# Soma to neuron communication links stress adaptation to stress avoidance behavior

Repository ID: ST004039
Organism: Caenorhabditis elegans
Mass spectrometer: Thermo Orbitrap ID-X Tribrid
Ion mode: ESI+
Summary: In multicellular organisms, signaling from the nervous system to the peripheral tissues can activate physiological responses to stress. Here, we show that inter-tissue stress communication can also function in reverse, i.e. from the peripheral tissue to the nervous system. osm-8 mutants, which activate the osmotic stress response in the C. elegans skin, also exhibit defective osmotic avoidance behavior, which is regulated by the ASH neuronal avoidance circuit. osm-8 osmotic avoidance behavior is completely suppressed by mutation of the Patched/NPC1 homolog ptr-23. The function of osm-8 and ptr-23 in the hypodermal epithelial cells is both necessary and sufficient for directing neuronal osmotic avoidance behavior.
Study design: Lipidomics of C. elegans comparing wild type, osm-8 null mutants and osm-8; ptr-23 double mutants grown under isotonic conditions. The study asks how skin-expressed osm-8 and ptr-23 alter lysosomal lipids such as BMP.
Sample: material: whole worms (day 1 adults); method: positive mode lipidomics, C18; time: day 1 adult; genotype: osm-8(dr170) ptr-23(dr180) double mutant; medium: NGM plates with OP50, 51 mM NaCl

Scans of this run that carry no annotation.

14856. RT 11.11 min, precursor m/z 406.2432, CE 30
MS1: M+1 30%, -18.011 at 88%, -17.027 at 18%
132.865:75 226.456:100 339.336:84

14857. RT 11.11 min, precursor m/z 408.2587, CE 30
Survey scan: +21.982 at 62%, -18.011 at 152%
68.927:82 76.426:80 107.136:88 116.478:100 147.258:83 152.472:85 201.900:81

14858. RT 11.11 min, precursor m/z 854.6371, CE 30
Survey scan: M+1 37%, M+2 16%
162.872:4 184.073:100 217.796:5 335.696:6 421.172:5

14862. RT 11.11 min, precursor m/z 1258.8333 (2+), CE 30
184.073:100 204.504:22 518.363:86 524.311:92 525.309:30 848.416:29 898.030:28

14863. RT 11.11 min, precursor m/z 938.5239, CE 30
154.073:4 184.073:100 185.078:8 301.013:8 302.010:11 408.662:5 424.318:4 524.315:7 526.087:4 776.027:4 798.863:5 821.594:5

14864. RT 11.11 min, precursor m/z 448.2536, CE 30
54.992:89 88.112:100 121.066:80 328.056:88 385.108:83

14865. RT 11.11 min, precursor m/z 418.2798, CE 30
53.043:75 82.160:90 100.404:76 105.833:81 113.749:78 310.785:100

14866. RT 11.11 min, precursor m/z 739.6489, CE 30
80.044:7 95.086:7 184.073:100 185.077:11 209.884:6 371.175:6 408.304:6 599.505:46

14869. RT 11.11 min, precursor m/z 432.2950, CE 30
50.819:76 91.409:91 100.914:75 108.981:76 220.561:100

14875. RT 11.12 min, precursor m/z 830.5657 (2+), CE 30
184.073:22 202.439:3 222.014:4 339.288:6 401.286:3 487.209:3 497.715:3 526.485:3 615.532:3 625.515:7 635.509:4 647.500:100 648.507:10 659.497:5 771.493:50 772.504:6 783.488:4 830.569:36

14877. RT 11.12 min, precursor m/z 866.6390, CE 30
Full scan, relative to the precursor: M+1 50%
142.908:4 179.079:5 184.073:100 531.297:4

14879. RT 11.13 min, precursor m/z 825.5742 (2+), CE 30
154.951:7 184.073:100 185.077:23 186.078:23 187.080:8 647.492:13 659.498:10 1423.194:7
